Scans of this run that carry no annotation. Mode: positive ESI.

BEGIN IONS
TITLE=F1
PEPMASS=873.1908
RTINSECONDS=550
158.9666 39
226.9497 100
265.9594 69
362.9222 63
401.9424 51
430.9147 62
870.6169 39
871.5558 42
871.6003 38
871.6493 83
END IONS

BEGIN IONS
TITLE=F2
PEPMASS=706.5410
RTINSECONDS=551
226.9516 100
227.9550 42
362.9267 57
365.1369 92
430.9059 53
495.3275 46
703.4304 42
703.4683 52
703.5209 46
704.9536 51
END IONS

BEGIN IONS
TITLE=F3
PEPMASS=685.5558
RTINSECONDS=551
226.9522 20
233.1873 13
239.1217 15
294.1208 13
401.2299 100
402.2328 32
681.5118 25
682.4510 19
683.5292 18
683.9652 17
END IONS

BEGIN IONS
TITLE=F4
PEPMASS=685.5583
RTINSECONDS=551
226.9505 17
362.9235 12
401.2292 100
402.2310 21
431.2755 12
666.7955 18
668.4667 11
681.5309 16
682.5255 19
683.5095 21
END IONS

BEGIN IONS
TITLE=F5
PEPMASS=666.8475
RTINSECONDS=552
158.9657 78
226.9504 100
265.9581 42
283.2628 58
311.2940 49
399.2139 35
663.4427 36
663.5129 72
664.1058 36
664.4946 45
END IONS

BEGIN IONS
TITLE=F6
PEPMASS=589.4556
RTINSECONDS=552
216.9328 48
243.9455 43
365.1446 51
562.3558 47
586.4321 57
586.5148 48
587.4164 75
587.4606 67
587.4990 100
587.5477 87
END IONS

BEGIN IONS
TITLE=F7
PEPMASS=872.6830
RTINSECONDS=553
158.9615 59
226.9493 100
265.9624 38
362.9221 35
430.9114 59
807.5640 40
868.5492 35
869.6307 59
869.6823 38
870.6505 34
END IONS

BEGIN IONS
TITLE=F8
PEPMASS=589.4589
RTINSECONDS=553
226.9401 95
347.2366 42
521.4144 41
586.4706 49
586.9235 40
587.4014 43
587.4160 64
587.4355 100
587.4883 79
587.5530 46
END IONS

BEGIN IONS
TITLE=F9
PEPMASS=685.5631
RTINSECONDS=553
226.9490 87
401.2295 100
402.2269 50
466.8095 36
664.0419 37
666.7878 54
682.4651 62
682.5211 55
683.5583 48
683.9560 41
END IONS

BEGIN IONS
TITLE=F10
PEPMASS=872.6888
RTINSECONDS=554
226.9505 100
265.9680 31
362.9212 58
430.9127 59
469.9279 56
537.9185 32
869.6063 58
869.6578 44
870.5859 49
870.6500 36
END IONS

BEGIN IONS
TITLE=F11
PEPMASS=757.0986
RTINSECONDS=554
226.9536 31
727.5086 63
728.0168 55
736.1663 27
753.5076 27
753.5684 24
754.5966 26
754.6155 28
755.0052 26
755.5186 100
END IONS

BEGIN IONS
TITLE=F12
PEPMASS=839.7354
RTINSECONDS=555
226.9518 100
265.9572 31
294.9379 24
362.9244 62
430.9134 87
498.9061 20
566.8885 32
812.8348 21
836.2399 22
837.6407 21
END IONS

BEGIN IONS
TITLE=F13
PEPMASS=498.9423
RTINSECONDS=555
129.9883 11
141.0296 8
158.9644 51
226.9520 100
299.0211 9
367.1693 8
404.1083 10
417.1436 9
453.2137 9
458.1249 9
END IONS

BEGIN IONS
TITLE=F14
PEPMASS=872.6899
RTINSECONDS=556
158.9612 45
226.9523 100
265.9643 84
333.9463 32
362.9282 34
430.9109 84
469.9157 29
846.5568 33
869.6440 42
870.6248 62
END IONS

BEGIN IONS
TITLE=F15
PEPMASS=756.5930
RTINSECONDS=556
226.9516 52
727.5096 52
728.0137 51
752.5388 29
752.7322 27
753.1741 32
754.0191 29
754.2296 25
754.5563 34
756.5853 100
END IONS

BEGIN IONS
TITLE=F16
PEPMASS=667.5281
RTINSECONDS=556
226.9496 100
283.2638 58
311.2924 73
430.9138 49
647.7748 57
664.4557 57
665.4386 95
665.4799 83
665.5234 79
665.9581 54
END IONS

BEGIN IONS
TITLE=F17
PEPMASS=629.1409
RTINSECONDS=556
313.3145 46
317.1719 100
319.2238 47
376.2601 45
625.5005 65
626.4264 44
626.4422 80
626.5041 60
627.2430 46
627.5052 62
END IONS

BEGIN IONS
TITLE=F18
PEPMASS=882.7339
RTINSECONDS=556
265.9625 91
294.9457 68
362.9231 94
369.2764 67
430.9129 100
625.4813 69
660.8760 68
673.8935 78
862.2155 73
879.6641 82
END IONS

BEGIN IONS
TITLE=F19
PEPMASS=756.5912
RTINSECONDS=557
226.9513 97
736.1623 60
736.4818 58
743.2590 61
753.5720 67
754.1417 72
754.5003 79
754.6266 68
754.8303 100
755.0368 58
END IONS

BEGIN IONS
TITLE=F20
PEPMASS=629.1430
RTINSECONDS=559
226.9581 60
317.1729 96
317.2133 100
318.1687 69
373.2334 87
552.7539 58
609.7376 62
625.5051 65
626.4897 90
627.4863 67
END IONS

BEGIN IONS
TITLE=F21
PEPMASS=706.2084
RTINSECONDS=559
158.9621 16
226.9515 100
362.9274 27
365.1337 35
366.1420 13
430.9106 42
639.7842 13
702.4850 15
703.5168 38
704.4971 14
END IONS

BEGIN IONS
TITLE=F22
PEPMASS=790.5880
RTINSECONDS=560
226.9513 27
243.9419 13
265.9622 11
379.9168 14
756.5256 100
757.0320 68
757.5347 51
787.5835 23
787.8521 13
788.6241 12
END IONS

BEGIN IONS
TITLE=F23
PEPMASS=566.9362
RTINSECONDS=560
87.9931 15
158.9637 55
226.9517 100
294.9469 18
323.0436 15
362.9304 25
430.9132 26
563.3572 16
564.4008 22
565.4268 30
END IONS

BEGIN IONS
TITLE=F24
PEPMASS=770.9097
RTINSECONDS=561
158.9655 26
226.9509 100
243.9442 19
294.9359 18
362.9297 55
430.9130 53
469.9103 24
498.9027 24
767.5277 18
768.8344 19
END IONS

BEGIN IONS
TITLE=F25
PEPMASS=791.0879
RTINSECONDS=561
226.9523 10
265.9612 7
362.9219 10
379.9215 8
756.5269 100
757.0333 92
757.5305 38
787.5856 12
788.5818 10
789.5460 11
END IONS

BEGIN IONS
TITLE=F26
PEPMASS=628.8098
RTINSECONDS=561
226.9522 81
317.1776 83
318.1839 69
427.3801 61
565.0814 59
593.3940 59
595.4048 69
625.0682 100
625.3933 86
626.9157 63
END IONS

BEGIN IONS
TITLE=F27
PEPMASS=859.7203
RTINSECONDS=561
158.9635 35
226.9564 98
245.0904 35
362.9221 34
365.9629 32
603.4107 37
855.5522 46
857.0959 38
857.5703 45
857.6604 100
END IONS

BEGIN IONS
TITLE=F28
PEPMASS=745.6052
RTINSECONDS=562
226.9516 43
265.9654 26
337.0991 21
429.2733 26
675.5009 18
709.3651 21
742.0077 19
742.5142 35
743.5487 100
744.0492 31
END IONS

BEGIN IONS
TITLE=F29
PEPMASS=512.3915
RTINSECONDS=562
132.9846 70
175.0414 75
204.0712 70
224.9802 100
254.9568 94
343.2213 72
443.3455 72
508.3756 95
509.3715 72
510.4250 81
END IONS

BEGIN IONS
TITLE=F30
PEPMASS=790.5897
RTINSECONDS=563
226.9521 9
756.5289 93
757.0287 100
757.5311 24
758.0372 19
758.5359 7
787.6027 6
788.5580 11
788.6119 7
789.0818 6
END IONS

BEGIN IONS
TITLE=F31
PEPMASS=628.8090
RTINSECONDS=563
226.9492 37
271.9811 27
291.1345 28
317.1712 35
373.2505 30
598.8892 28
621.5781 28
625.5021 75
625.6370 37
626.5063 100
END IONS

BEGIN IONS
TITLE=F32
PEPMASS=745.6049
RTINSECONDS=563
158.9628 34
173.1592 33
226.9559 46
231.1922 41
265.9638 38
337.1060 34
469.9194 38
721.8268 31
743.5491 100
744.0522 43
END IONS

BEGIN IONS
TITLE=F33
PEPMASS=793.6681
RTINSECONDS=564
129.9909 8
226.9504 15
265.9641 7
483.3071 6
756.5294 72
757.0299 100
757.5350 28
758.0347 20
758.5375 7
791.5972 6
END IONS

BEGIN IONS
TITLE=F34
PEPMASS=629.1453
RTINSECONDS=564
226.9539 36
317.1743 94
337.1052 30
347.2151 36
354.9002 41
625.5000 85
626.4521 37
626.5052 100
627.4684 64
627.5010 76
END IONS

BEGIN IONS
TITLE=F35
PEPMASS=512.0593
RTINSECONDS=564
158.9653 59
177.9371 53
205.1439 82
226.9538 100
267.1628 53
307.1819 49
313.0509 56
371.0942 56
428.9815 58
510.3176 52
END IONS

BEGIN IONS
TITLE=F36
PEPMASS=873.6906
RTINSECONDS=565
226.9512 100
265.9619 52
362.9261 49
430.9122 60
469.9230 39
870.5936 67
871.0940 54
871.6237 88
871.6609 56
872.1110 67
END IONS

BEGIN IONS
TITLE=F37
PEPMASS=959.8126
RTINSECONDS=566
226.9525 100
229.0040 36
498.9019 50
587.8647 38
601.4423 38
631.4295 45
753.1362 36
825.4772 41
874.1042 38
898.6715 40
END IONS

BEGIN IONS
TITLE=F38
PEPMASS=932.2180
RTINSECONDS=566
145.1263 21
158.9676 27
226.9531 100
430.9193 22
469.9244 21
884.2498 21
906.2523 21
928.6505 21
929.6675 65
930.6660 37
END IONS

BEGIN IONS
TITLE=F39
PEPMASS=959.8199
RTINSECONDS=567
129.9869 43
158.9637 75
226.9493 100
243.9521 35
265.9621 62
430.9138 35
873.0921 34
939.5724 35
956.6995 42
957.7171 52
END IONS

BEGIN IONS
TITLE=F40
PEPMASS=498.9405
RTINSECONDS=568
144.1336 6
158.9643 26
158.9892 13
159.9653 9
183.2221 7
216.9197 6
226.9523 100
227.0278 6
362.9257 14
442.8010 6
END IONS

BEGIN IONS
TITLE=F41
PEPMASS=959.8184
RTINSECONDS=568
175.9625 25
197.9757 23
226.9522 100
265.9622 57
362.9210 32
430.9244 34
469.9159 27
473.3079 28
557.4070 23
955.7118 36
END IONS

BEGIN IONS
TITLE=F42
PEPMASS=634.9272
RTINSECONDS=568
158.9659 30
226.9503 100
227.9523 16
228.9555 11
362.9218 33
363.9321 9
430.9122 15
500.3656 11
633.0880 20
633.4199 9
END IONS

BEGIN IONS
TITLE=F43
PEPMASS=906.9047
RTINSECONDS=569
226.9510 100
294.9380 18
362.9282 54
430.9136 53
498.8991 35
566.8898 29
634.8714 17
770.8630 20
872.6221 27
873.1059 25
END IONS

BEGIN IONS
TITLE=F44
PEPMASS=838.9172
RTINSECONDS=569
158.9650 21
226.9505 95
294.9414 21
362.9280 55
430.9110 100
498.9041 31
566.8803 20
702.8759 17
756.5205 22
818.1950 16
END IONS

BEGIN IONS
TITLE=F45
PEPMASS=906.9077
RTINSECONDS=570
158.9682 43
226.9519 100
265.9619 17
294.9392 12
362.9259 26
430.9089 28
498.8942 14
872.6165 23
903.6753 10
904.6109 11
END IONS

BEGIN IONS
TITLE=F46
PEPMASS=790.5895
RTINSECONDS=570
226.9521 33
430.9146 16
756.5276 98
757.0278 100
757.5251 47
758.0375 39
758.5302 17
787.5791 15
787.8382 11
788.5589 14
END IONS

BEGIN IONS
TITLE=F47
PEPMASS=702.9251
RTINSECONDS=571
158.9658 49
226.9501 100
226.9789 16
227.9502 11
239.1371 8
361.2452 10
362.9212 13
366.1452 8
430.9118 12
701.0189 8
END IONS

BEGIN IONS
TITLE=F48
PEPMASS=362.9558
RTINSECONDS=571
89.0820 22
90.9802 21
125.0238 22
158.9635 100
163.0289 19
226.9520 33
230.0188 20
236.0535 27
243.1576 20
322.2683 20
END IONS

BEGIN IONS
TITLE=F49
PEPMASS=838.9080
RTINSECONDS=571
156.0095 7
158.9658 41
179.1696 8
226.9511 100
227.9483 7
294.9370 7
362.9234 30
430.9142 14
566.8868 8
765.6783 7
END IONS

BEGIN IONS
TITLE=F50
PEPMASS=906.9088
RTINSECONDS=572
226.9490 100
362.9274 94
430.9153 86
498.9032 54
566.8874 48
634.8795 46
702.8632 47
770.8447 29
873.1381 19
873.6229 20
END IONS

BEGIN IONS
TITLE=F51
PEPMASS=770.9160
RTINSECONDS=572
99.0461 8
158.9649 38
197.9759 8
226.9523 100
294.9409 9
362.9229 16
430.9111 13
498.9007 9
641.7339 7
767.5259 11
END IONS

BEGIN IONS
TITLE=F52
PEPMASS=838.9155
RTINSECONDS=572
158.9626 13
226.9525 100
294.9411 19
362.9251 54
363.9240 12
430.9156 100
498.8981 34
566.8877 53
634.8828 15
702.8674 15
END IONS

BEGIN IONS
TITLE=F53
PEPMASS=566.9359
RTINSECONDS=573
90.9804 10
129.9885 16
158.9649 76
226.9510 100
282.2735 12
299.3279 10
310.3130 18
311.3360 10
362.9174 10
564.7321 12
END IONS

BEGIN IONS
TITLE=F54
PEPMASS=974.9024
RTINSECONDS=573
226.9523 100
294.9399 30
362.9249 68
430.9162 99
431.9238 24
498.9028 62
566.8907 23
634.8738 62
702.8589 39
838.8348 23
END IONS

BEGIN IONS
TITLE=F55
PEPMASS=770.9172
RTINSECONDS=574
158.9627 14
226.9518 100
294.9381 11
362.9269 31
430.9160 50
498.9013 15
566.8931 10
702.8718 9
767.5405 7
768.5188 7
END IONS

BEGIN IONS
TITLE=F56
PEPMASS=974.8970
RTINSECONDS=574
158.9656 47
226.9518 100
265.9636 7
362.9249 21
430.9150 40
431.9341 7
498.8966 14
566.8868 9
634.8698 7
971.7159 9
END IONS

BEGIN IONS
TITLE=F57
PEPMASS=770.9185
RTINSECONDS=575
158.9656 16
226.9519 100
294.9394 9
362.9287 33
430.9156 30
431.9223 5
498.9020 16
566.8914 4
634.8759 5
702.8655 5
END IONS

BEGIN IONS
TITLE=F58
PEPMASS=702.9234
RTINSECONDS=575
158.9652 51
198.9627 4
226.9527 100
227.9539 5
228.9558 6
362.9266 23
430.9149 7
437.2595 4
447.3046 5
684.6969 4
END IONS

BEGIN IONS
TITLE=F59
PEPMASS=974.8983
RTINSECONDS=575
158.9653 36
226.9525 100
265.9599 12
294.9411 18
296.9391 8
362.9319 39
430.9156 31
431.9147 8
498.9084 21
566.8900 19
END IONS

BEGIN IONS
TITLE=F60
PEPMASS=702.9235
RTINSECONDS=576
158.9648 49
226.9506 100
227.9554 7
294.9402 8
298.9321 3
313.1137 3
362.9249 14
430.9139 11
648.4457 3
670.6860 3
END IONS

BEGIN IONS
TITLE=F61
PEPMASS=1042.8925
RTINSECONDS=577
226.9515 71
362.9244 60
430.9128 100
498.8989 60
566.8908 69
634.8730 48
702.8647 35
770.8519 52
838.8410 33
906.8190 30
END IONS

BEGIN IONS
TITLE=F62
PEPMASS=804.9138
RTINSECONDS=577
158.9633 21
226.9509 100
265.9602 10
294.9358 15
362.9290 27
430.9094 31
566.8807 11
634.8706 12
702.8688 11
770.8524 11
END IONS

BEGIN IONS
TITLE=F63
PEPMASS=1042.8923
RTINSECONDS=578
158.9630 18
226.9508 100
362.9253 68
430.9122 78
498.9020 39
566.8917 37
634.8754 39
702.8638 30
770.8484 42
906.8170 17
END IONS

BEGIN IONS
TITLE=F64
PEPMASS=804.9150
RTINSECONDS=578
158.9644 37
226.9517 100
294.9388 14
362.9264 53
363.9358 12
430.9114 41
498.8974 32
566.8876 24
634.8765 13
702.8578 11
END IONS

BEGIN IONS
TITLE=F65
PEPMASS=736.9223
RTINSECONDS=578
158.9621 16
226.9516 100
294.9374 11
362.9242 35
363.9324 7
430.9131 41
498.8949 14
566.8904 19
702.8625 7
703.8640 7
END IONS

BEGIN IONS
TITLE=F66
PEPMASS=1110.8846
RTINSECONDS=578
158.9653 33
226.9517 100
362.9284 61
430.9131 94
498.9017 40
566.8865 78
634.8712 40
702.8634 44
770.8476 67
838.8378 33
END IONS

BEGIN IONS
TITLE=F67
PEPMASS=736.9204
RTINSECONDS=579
158.9636 27
226.9521 100
228.9559 7
294.9431 10
362.9252 45
363.9288 6
430.9138 31
498.9002 18
566.8881 14
702.8617 8
END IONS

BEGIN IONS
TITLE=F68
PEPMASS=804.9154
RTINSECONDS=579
158.9645 24
226.9520 100
362.9257 59
362.9850 11
430.9128 53
431.9247 11
498.9044 20
566.8882 22
634.8730 17
702.8607 14
END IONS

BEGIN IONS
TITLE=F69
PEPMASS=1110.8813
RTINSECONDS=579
158.9643 30
226.9514 100
294.9407 13
362.9256 40
430.9138 61
498.9029 17
634.8782 12
702.8569 12
770.8522 11
838.8159 9
END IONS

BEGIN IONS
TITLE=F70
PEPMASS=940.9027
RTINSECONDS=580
158.9629 29
226.9502 100
294.9508 16
362.9247 41
430.9175 47
566.8972 20
634.8778 37
635.8989 20
770.8592 14
906.8183 15
END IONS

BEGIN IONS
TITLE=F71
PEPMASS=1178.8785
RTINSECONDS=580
226.9518 86
362.9278 37
430.9153 100
498.8942 37
566.8868 45
634.8791 44
702.8547 60
770.8428 46
838.8415 53
906.8153 62
END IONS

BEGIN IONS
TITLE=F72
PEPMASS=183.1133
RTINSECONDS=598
88.9301 8
97.9695 100
100.9303 13
112.9560 12
113.9640 22
126.9680 11
127.0330 8
140.9513 8
141.9564 17
149.0571 9
END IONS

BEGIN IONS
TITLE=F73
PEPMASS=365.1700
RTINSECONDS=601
95.0927 9
205.9678 8
243.1186 11
266.3304 8
283.1624 12
286.9531 9
309.1694 8
324.1765 8
363.2030 9
365.1685 100
END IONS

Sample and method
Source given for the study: LapTop
Mass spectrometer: maXis
Study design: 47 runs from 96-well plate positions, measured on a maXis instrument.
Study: LapTop v2
MassIVE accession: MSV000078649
